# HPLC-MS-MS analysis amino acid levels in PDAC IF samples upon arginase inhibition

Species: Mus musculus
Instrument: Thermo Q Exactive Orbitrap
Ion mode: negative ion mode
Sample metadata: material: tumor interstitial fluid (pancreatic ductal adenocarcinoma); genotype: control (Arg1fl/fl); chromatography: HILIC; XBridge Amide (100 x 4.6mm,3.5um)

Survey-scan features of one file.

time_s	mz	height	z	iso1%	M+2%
462	292.0924	1.0e5	-	-	-
462	127.0148	8.9e4	-	-	-
462	377.1635	8.9e4	-	-	-
462	320.1422	8.6e4	-	-	-
462	172.0306	8.5e4	-	-	-
462	100.0404	8.4e4	-	-	-
462	312.0467	8.3e4	-	-	-
462	206.0022	7.6e4	-	-	-
462	197.0666	7.1e4	-	-	-
462	282.0452	7.0e4	-	-	-
462	236.0047	6.3e4	-	-	-
462	244.0314	6.3e4	-	-	-
462	156.9975	5.3e4	-	-	-
462	211.9864	5.1e4	-	-	-
462	221.9761	5.1e4	-	-	-
462	241.0303	4.7e4	-	-	-
462	253.0309	3.8e4	-	-	-
463	89.0342	4.2e5	-	-	-
463	88.8487	3.1e5	-	-	-
463	89.0531	2.8e5	-	-	-
463	296.0987	2.1e5	-	-	-
463	246.0205	2.0e5	-	-	-
463	173.0263	1.7e5	-	-	-
463	227.0772	1.5e5	-	-	-
463	211.0822	1.4e5	-	-	-
463	300.1121	1.4e5	-	-	-
463	367.1365	1.2e5	-	-	-
463	162.0773	1.1e5	-	-	-
463	154.0628	1.1e5	-	-	-
463	249.0253	9.5e4	-	-	-
463	211.0013	8.7e4	-	-	-
463	134.9435	8.0e4	-	-	-
463	157.0507	7.6e4	-	-	-
463	154.0660	7.1e4	-	-	-
463	159.0298	6.1e4	-	-	-
463	132.9673	5.6e4	-	-	-
463	213.0434	5.5e4	-	-	-
463	124.9880	4.5e4	-	-	-
463	147.9953	4.2e4	-	-	-
463	116.0254	4.0e4	-	-	-
463	243.1348	3.2e4	-	-	-
463	206.1034	2.8e4	-	-	-
465	144.0302	7.8e4	-	-	-
465	298.1144	6.3e4	-	-	-
465	130.0591	6.0e4	-	-	-
465	249.0786	4.5e4	-	-	-
466	176.0929	4.7e5	-	-	-
466	72.9932	1.4e5	-	-	-
466	192.9586	7.6e4	-	-	-
466	126.0196	7.0e4	-	-	-
466	104.0353	6.9e4	-	-	-
466	338.0730	6.5e4	-	-	-
466	234.9758	4.3e4	-	-	-
468	349.1256	3.1e5	-	-	-
468	302.0517	3.0e5	1	12	-
468	280.1037	2.2e5	-	-	-
468	125.9002	1.2e5	-	-	-
468	185.9941	8.3e4	-	-	-
468	299.0061	7.2e4	-	-	-
468	152.0483	6.3e4	-	-	-
468	88.9670	6.2e4	-	-	-
468	145.0619	5.6e4	-	-	-
468	223.9967	5.4e4	-	-	-
468	314.9798	5.2e4	-	-	-
468	117.0386	4.5e4	-	-	-
468	304.2360	3.6e4	-	-	-
468	174.9926	3.4e4	-	-	-
469	320.0624	3.9e5	1	10	-
469	83.0254	2.9e5	-	-	-
469	167.8776	8.3e4	-	-	-
469	238.9938	7.7e4	-	-	-
469	188.0200	6.1e4	-	-	-
469	244.0227	4.2e4	-	-	-
469	141.0624	3.6e4	-	-	-
469	191.0561	2.8e4	-	-	-
469	254.9678	2.5e4	-	-	-
470	187.0725	2.2e5	-	-	-
470	217.1080	1.9e5	-	-	-
470	210.0384	1.1e5	-	-	-
470	129.0324	1.0e5	-	-	-
470	266.0704	9.7e4	-	-	-
470	169.8773	7.0e4	-	-	-
470	202.1084	6.6e4	-	-	-
470	302.0006	6.6e4	-	-	-
470	158.1186	6.4e4	-	-	-
470	133.0458	6.0e4	-	-	-
470	217.0838	5.9e4	-	-	-
470	257.0775	5.8e4	-	-	-
470	161.0091	5.4e4	-	-	-
470	224.0233	4.1e4	-	-	-
470	116.9346	3.8e4	-	-	-
470	238.0252	3.2e4	-	-	-
470	125.0972	2.9e4	-	-	-
472	89.0017	6.4e5	-	-	-
472	288.0707	3.1e5	-	-	-
472	89.0355	2.8e5	-	-	-
472	201.0255	2.3e5	-	-	-
472	272.0967	2.0e5	-	-	-
472	92.0344	2.0e5	-	-	-
472	278.0436	1.7e5	-	-	-
